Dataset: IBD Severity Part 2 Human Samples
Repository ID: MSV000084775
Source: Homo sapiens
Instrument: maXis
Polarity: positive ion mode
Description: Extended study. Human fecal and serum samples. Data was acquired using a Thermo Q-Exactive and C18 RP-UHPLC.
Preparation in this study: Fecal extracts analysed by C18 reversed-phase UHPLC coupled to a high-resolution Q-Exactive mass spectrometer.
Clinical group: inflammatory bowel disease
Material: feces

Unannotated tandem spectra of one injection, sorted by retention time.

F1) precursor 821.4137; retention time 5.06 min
**15-100%** 87.0449	89.0593	102.0668	124.0793	133.0858	144.0758	146.0927	166.0886	168.1074	177.1118	221.1402	397.1506	398.1508
**0-15%** 73.0284	99.0925	131.0687	175.0923	188.1027	210.1158	309.1932	399.1646	789.3761

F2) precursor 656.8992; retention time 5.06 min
**15-100%** 73.0289	80.0543	87.0433	89.0591	102.0670	124.0797	133.0862	166.0900	177.1122	655.2772
**0-15%** 122.0654	131.0742	144.0762	146.0923	155.1001	206.7814	210.1161	219.1240	222.1435	232.1278	235.7947	613.3432

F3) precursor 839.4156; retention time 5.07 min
**15-100%** 89.0588	102.0656	117.0896	124.0792	133.0863	146.0949	155.1003	168.1052	175.0866	177.1124	188.1006	199.1244	221.1359	232.1290	309.1934
**0-15%** 131.0699	144.0754	190.1162	210.1197	219.1211	254.1443	399.1707

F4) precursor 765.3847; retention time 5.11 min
**15-100%** 123.0803	133.0856	151.0754	163.1115	179.1062	191.1064	385.1493	399.1628	717.3499	735.3590	736.3710
**0-15%** 95.0490	107.0854	137.0953	145.1008	147.1162	173.0951	203.1429	209.1176	231.1382	299.0659	386.1552

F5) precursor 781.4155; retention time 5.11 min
**15-100%** 95.0488	101.1069	123.0796	151.0747	163.1108	179.1061	191.1063	209.1165	231.1369	399.1656	400.1693	749.3754	750.3787
**0-15%** 95.0845	107.0851	109.1008	161.0952	173.0954	193.1217	203.1418	249.1483	315.1953

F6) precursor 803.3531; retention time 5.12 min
**15-100%** 771.3104	772.3201
**0-15%** 89.0583	124.0803	133.0853	221.1340	390.2255	399.1727	541.1634	543.1776	543.2178	671.2666	672.2690	687.2744	703.2807	704.2842	735.3007	753.3025	754.3025	769.2933	773.3143	774.3197

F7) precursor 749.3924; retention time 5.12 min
**15-100%** 95.0491	101.1061	123.0805	151.0753	163.1112	179.1066	191.1057	209.1171	231.1379	399.1662	400.1677
**0-15%** 95.0855	107.0855	137.0959	145.1021	161.0951	173.0957	175.1116	203.1431	211.1322	249.1505	315.1978

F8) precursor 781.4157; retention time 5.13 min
**15-100%** 95.0490	101.1071	123.0801	151.0751	163.1116	179.1065	191.1068	209.1172	231.1381	399.1663	400.1694	749.3757	750.3785
**0-15%** 95.0852	107.0851	137.0955	161.0958	173.0956	175.1117	203.1433	211.1331	249.1491

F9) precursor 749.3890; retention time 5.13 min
**15-100%** 95.0489	101.1071	123.0801	151.0752	161.0962	163.1115	173.0960	179.1062	191.1066	209.1172	231.1377	399.1660	400.1691
**0-15%** 95.0853	107.0848	137.0957	145.1007	147.1160	175.1115	203.1423	249.1481	749.3779

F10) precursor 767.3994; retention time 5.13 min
**15-100%** 95.0493	123.0805	151.0748	163.1102	179.1066	191.1073	231.1387	249.1498	385.1523	386.1570	717.3480	735.3591	736.3601
**0-15%** 107.0865	147.1162	161.0955	173.0958	175.1110	203.1408	209.1166	315.1968	699.3403

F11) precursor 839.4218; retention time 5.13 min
**15-100%** 95.0859	107.0854	123.0798	151.0749	163.1110	165.1284	173.0965	179.1064	191.1063	209.1188	297.1847	315.1966	399.1673	400.1665	807.3793	808.3809
**0-15%** 101.1072	137.0950	147.1160	161.0956	175.1124	193.1229

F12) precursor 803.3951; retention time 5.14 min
**15-100%** 771.3543	772.3597	803.3839
**0-15%** 144.0823	390.2243	399.1646	400.1747	587.1815	605.1920	671.2658	672.2600	688.2747	703.2866	704.3011	705.2903	753.3008	753.3423	754.3011	754.3507	773.3595	774.3685	787.3177

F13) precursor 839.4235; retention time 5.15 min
**15-100%** 123.0795	151.0751	161.0936	163.1104	179.1056	191.1087	297.1853	399.1683	807.3847	808.3818
**0-15%** 95.0857	97.0631	101.1076	107.0856	137.0938	152.0788	165.1281	209.1197	219.1375	315.1930	400.1696	809.3866

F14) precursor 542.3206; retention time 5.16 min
**15-100%** 243.1392	245.1538	307.2410	308.2443	335.2357	336.2401	353.2469	354.2498	371.2581
**0-15%** 161.1321	197.1338	199.1506	225.1650	227.1413	236.0916	244.1422	271.1662	285.1870	317.2248	325.2523	506.2933	524.3013

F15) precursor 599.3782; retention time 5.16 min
**15-100%** 209.0905	335.2357	337.2532	456.2901	457.2917	545.3362	546.3387
**0-15%** 120.0457	133.0897	202.0873	209.1329	213.1636	227.1429	291.1346	319.2403	336.2403	338.2572	346.1801	348.1935	458.2931	474.3018	547.3471

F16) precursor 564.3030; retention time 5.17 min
**15-100%** 124.0791	133.0840	177.1096	546.2805	547.2858
**0-15%** 80.0513	152.0612	233.0688	429.2610	457.7397	520.2910	528.2704	543.3053	562.2445

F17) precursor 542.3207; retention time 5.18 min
**15-100%** 159.1171	197.1328	199.1475	211.1460	225.1635	243.1381	245.1537	271.1685	307.2401	308.2442	317.2271	325.2545	335.2379	336.2407	353.2468	354.2517	371.2574
**0-15%** 145.1027	147.1170	213.1633	244.1402	285.1882

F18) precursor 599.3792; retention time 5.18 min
**15-100%** 120.0445	335.2368	337.2516	456.2881	457.2926	474.2998	545.3395	546.3371
**0-15%** 89.0603	122.0592	133.0841	161.1313	199.1472	209.0960	227.1759	291.1286	317.2285	346.1923	348.1923	437.2429	527.3258	563.3483

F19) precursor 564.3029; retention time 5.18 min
**15-100%** 133.0855	528.2908	546.2806	547.2899	562.2429
**0-15%** 87.0459	90.9788	120.0828	131.0698	177.1130	214.0157	275.0659	286.1399	397.2216	510.2520	511.2745

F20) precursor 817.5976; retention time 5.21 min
**15-100%** 355.2629	356.2663	373.2736	374.2774
**0-15%** 337.2518	357.2693	375.2791	391.2823	817.5871

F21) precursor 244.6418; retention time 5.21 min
**15-100%** 79.0537	81.0692	84.9603	91.0539	97.9668	105.0695	107.0852	119.0854	131.0848	157.0177	167.0389	170.0775	177.0847	183.0854	195.0546	196.0918	197.1077	206.1138	215.1186	224.1241	233.1288
**0-15%** 145.1012

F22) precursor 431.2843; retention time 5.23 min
**15-100%** 355.2639	356.2668	393.2082	411.2205	429.2333
**0-15%** 105.0692	107.0849	109.1015	119.0851	145.1010	147.1166	159.1190	161.1294	181.1263	199.1480	213.1613	227.1409	239.1777	245.1558	357.2659	412.2285	413.2635

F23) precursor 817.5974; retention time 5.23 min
**15-100%** 355.2635	356.2661	373.2740	374.2764
**0-15%** 337.2520	357.2682	375.2810	391.2861

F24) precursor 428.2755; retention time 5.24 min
**15-100%** 355.2630	356.2679
**0-15%** 119.0875	131.0849	147.1189	193.1211	213.1658	227.1453	227.1783	229.1600	245.1549	319.2408	337.2506	373.2684	374.2772	377.2537	426.3388

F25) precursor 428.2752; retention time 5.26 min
**15-100%** 355.2625	356.2655
**0-15%** 145.1019	159.1109	175.1548	213.1641	215.1806	357.2816	373.2726	393.2135	420.5045

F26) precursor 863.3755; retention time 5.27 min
**15-100%** 408.1438	678.2915	679.2924	710.3181
**0-15%** 95.0851	123.0809	135.0786	147.1171	151.0748	153.0916	163.1115	179.1066	191.1065	209.1171	286.0715	297.1853	315.1966	409.1448	660.2784	680.2990	711.3227	831.3387

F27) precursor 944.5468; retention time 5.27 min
**15-100%** 423.3615	424.3638	441.3723	442.3769	599.3949
**0-15%** 141.0185	147.0643	159.0289	179.1813	203.1805	217.1987	221.1885	273.0972	305.0843	309.1209	315.2674	405.3474	406.3547	443.3773	581.3824	600.3979	635.4155

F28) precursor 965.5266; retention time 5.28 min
**15-100%** 217.1941	421.1134	482.1008	500.2506	507.1388	754.2839

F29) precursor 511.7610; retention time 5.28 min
**15-100%** 280.0645	335.0282	425.0970	481.0839	500.2435	500.7492	501.2469
**0-15%** 129.0553	133.0942	147.1170	149.1358	161.1333	175.1485	201.1643	203.1799	215.1781	271.0612	482.0865	491.2395	493.2349	501.7542	502.2425

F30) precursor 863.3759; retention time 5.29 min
**15-100%** 151.0750	408.1441	409.1480	678.2907	679.2928
**0-15%** 95.0484	107.0847	123.0806	153.0903	163.1105	179.1070	191.1056	209.1179	286.0739	297.1818	315.1970	618.2678	660.2779	680.2954	710.3129	711.3273	831.3325

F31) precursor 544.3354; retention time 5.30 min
**15-100%** 133.1012	136.0399	147.1169	159.1156	161.1319	163.1112	173.1306	185.1338	199.1465	218.0813	225.1653	227.1862	236.0906	319.2413	337.2511	338.2535	490.2965	491.2977	508.3060	509.3106
**0-15%** 154.0496	223.1472

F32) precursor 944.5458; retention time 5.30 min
**15-100%** 423.3636	424.3641	441.3719	442.3756	599.3947
**0-15%** 141.0171	147.0651	159.0292	163.0611	177.1653	189.1655	203.1780	217.1923	233.1962	305.0877	323.0954	405.3520	581.3733	600.3906	617.4092	635.4129	797.4621

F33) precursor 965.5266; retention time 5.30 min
**15-100%** 965.5135
**0-15%** 155.0709	701.6837	916.0312

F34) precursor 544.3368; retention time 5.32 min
**15-100%** 121.1009	133.1017	135.1168	136.0383	159.1165	161.1316	171.1147	173.1319	177.1283	185.1310	199.1463	213.1615	236.0919	295.2435	319.2448	337.2527	338.2481	355.2634	490.2939	491.2969	508.3076	509.3070

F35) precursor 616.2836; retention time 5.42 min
**15-100%** 133.0860	154.9324	172.9418	201.1600	213.9695	222.8754	254.9827	335.0498	393.9653	395.2258	396.2317	413.2304	414.2416	415.9718	431.2492	493.1925	494.1911	495.1957	511.2062	540.0105	582.2723
**0-15%** 411.2224

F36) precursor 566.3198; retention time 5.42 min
**15-100%** 490.2931	530.2932	548.2982	549.2980
**0-15%** 89.0599	147.1128	164.9213	227.1442	236.0890	319.2411	337.2507	413.2720	491.2979	492.2979	512.2803	522.3263	523.3333	531.2946	546.2616	547.2493	550.3088	564.2832

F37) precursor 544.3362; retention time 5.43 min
**15-100%** 159.1166	199.1485	209.1334	213.1636	218.0812	227.1437	236.0919	319.2418	337.2527	338.2559	490.2952	491.2972
**0-15%** 136.0389	145.1009	154.0495	185.1319	211.1485	227.1795	241.1951	293.2261	295.2417	320.2448

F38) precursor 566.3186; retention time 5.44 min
**15-100%** 337.2523	490.2955	530.2921	548.2999	549.3047
**0-15%** 159.1153	185.1300	227.1419	236.0936	319.2467	338.2578	491.2991	512.2776	531.2930	546.2538	550.3093	564.2654

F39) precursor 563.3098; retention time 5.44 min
**15-100%** 337.2517	490.2952	491.2986	508.3047	548.2988
**0-15%** 192.0676	213.1600	236.0879	319.2402	338.2562	339.2600	492.3015	509.3057	526.3166	527.3197	536.2819	544.3214	545.2872	545.7915	546.2492	549.3164	554.7902

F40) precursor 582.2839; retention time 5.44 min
**15-100%** 89.0575	124.0817	142.9382	246.9822	474.2943	490.2961	491.2989	492.3067	573.2888

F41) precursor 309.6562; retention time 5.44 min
**15-100%** 81.0701	93.0683	95.0865	105.0698	107.0866	119.0865	133.1018	145.1011	147.1178	159.1168	188.9254	191.9952	198.0044	210.0034	246.0264	248.0544	251.1015	265.1262	274.1294	283.1377	292.1408	301.1454

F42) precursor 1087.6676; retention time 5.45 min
**15-100%** 490.2951	491.2994	508.3079	526.3190	527.3219	544.3265	545.3277
**0-15%** 337.2524	338.2509	490.2520	492.3060	509.3136	510.3105	511.3195	528.3267	529.3358	543.3287	546.3338	566.3059	582.2742

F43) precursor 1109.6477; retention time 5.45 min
**15-100%** 566.3082	567.3107
**0-15%** 155.0655	491.3105	544.3359	568.3162

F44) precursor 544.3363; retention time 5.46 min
**15-100%** 136.0394	199.1474	209.1329	213.1631	218.0806	227.1443	227.1800	236.0916	319.2416	337.2532	338.2568	490.2960	491.2983
**0-15%** 145.1009	154.0498	159.1160	185.1316	211.1482	241.1949	276.1233	295.2422	320.2468

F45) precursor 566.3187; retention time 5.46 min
**15-100%** 236.0897	337.2495	490.2928	530.2854	531.2930	548.2978	549.3040
**0-15%** 119.0851	159.1143	177.1133	191.1108	217.1953	227.1463	319.2480	338.2566	395.2621	413.2617	528.2973	546.2460	547.2578	561.3048	564.2581

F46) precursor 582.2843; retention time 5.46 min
**15-100%** 133.0853	142.9430	190.1221	557.7957	580.3257

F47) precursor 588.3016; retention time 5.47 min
**15-100%** 107.0884	111.0723	113.0590	174.0720	177.0825	422.7947	544.2339	544.2993	550.2584	552.2745	586.2645

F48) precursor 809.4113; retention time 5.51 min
**15-100%** 107.0858	123.0795	151.0752	163.1117	179.1058	191.1057	209.1167	297.1846	315.1935	385.1509	777.3705	778.3727
**0-15%** 95.0849	137.0951	152.0771	153.0906	161.0958	173.0949	175.1109	219.1377	386.1519	717.3516

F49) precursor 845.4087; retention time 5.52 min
**15-100%** 745.2948	746.2996	753.3463	813.3696	814.3748	815.3713	829.3312
**0-15%** 325.1633	338.0662	433.2422	464.2596	605.1757	714.2697	730.2728	731.2864	754.3448	785.3695	791.3897	811.2990	812.2949	816.3746	830.3337

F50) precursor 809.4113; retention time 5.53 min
**15-100%** 107.0840	123.0801	135.0806	151.0742	152.0781	161.0943	163.1107	179.1058	191.1076	209.1169	315.2007	385.1483	777.3692	778.3709
**0-15%** 111.0796	137.0966	153.0882	173.0951	175.1117	193.1195	279.1710	717.3538

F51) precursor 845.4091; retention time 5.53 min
**15-100%** 745.2936	753.3438	813.3674	814.3721	815.3739	829.3324
**0-15%** 151.0754	399.1694	415.1753	543.2336	685.2852	730.2792	746.3008	747.3134	754.3468	785.3740	786.3838	791.3891	792.3892	830.3354	831.3433	843.3754

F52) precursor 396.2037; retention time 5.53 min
**15-100%** 95.0850	99.0912	100.0994	101.1063	107.0850	109.0990	119.0855	121.0628	123.0806	137.0956	151.0740	161.0957	163.1090	179.1051	299.0655
**0-15%** 93.0703	102.1111	133.0999	135.0791	145.0990	151.1126	300.0770

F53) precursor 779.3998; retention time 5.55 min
**15-100%** 95.0488	123.0797	151.0745	161.0957	179.1055	747.3569	748.3613
**0-15%** 95.0854	96.0521	107.0849	111.0792	121.0663	145.1008	152.0778	163.1110	164.1187	181.1225	189.0899	207.1020	314.1844	399.1700	729.3544

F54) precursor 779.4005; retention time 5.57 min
**15-100%** 95.0489	123.0799	151.0751	179.1065	747.3521
**0-15%** 95.0853	96.0522	107.0854	109.0622	111.0802	135.0795	135.1157	145.1007	152.0779	161.0951	163.1140	181.1227	189.0928	207.1009	217.1249	399.1659	748.3680

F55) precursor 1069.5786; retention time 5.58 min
**15-100%** 145.0489	405.3540	423.3621	424.3657	567.4046
**0-15%** 127.0398	129.0540	147.0647	217.1932	305.0877	406.3559	441.3726	442.3764	549.3929	568.4113	569.4062	581.3859	585.4137	599.3930	600.3948	725.4324	743.4323

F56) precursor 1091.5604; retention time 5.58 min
**15-100%** 127.0392	226.9513	803.3650

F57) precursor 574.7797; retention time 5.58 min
**15-100%** 145.0491	481.0897	541.1072	563.2596	563.7666	564.2590
**0-15%** 95.0838	123.1164	127.0351	187.1500	203.1764	288.1534	335.0319	400.0958	405.3579	467.1035	491.2361	554.2538	554.7499	555.2543	556.2624	560.1297

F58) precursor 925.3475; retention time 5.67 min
**15-100%** 716.2657	748.2942	749.2956
**0-15%** 325.1575	339.2645	656.2435	688.2675	717.2838	750.3103	925.3460

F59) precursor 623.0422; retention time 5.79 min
**15-100%** 393.9697	455.9882	475.9944	477.9894	540.0054	558.0172
**0-15%** 287.9503	289.9379	329.9570	331.9545	351.9603	373.9640	413.9772	414.9640	415.9715	457.9812	478.9805	541.0176	559.0304

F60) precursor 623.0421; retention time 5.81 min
**15-100%** 477.9886	540.0042	558.0172	623.0331
**0-15%** 289.9420	331.9529	351.9583	353.9582	393.9712	395.9653	413.9745	415.9765	455.9883	457.9783	475.9872	478.9991	541.0094

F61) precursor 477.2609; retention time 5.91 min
**15-100%** 413.2350	431.2471	432.2516	449.2577	450.2625
**0-15%** 147.1252	161.1358	228.1849	395.2274	396.2299	414.2421	433.2527	451.2610	467.2684	468.2711	475.3734

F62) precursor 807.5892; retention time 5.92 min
**15-100%** 415.2837	416.2905	433.2939
**0-15%** 357.2812	417.2859	434.2948	506.6531	597.2339	622.0347

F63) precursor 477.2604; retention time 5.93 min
**15-100%** 413.2358	431.2494	432.2492	449.2575	450.2611	467.2696
**0-15%** 79.0549	147.1160	286.2272	327.7624	379.2478	395.2274	396.2383	414.2368	433.2391	451.2545
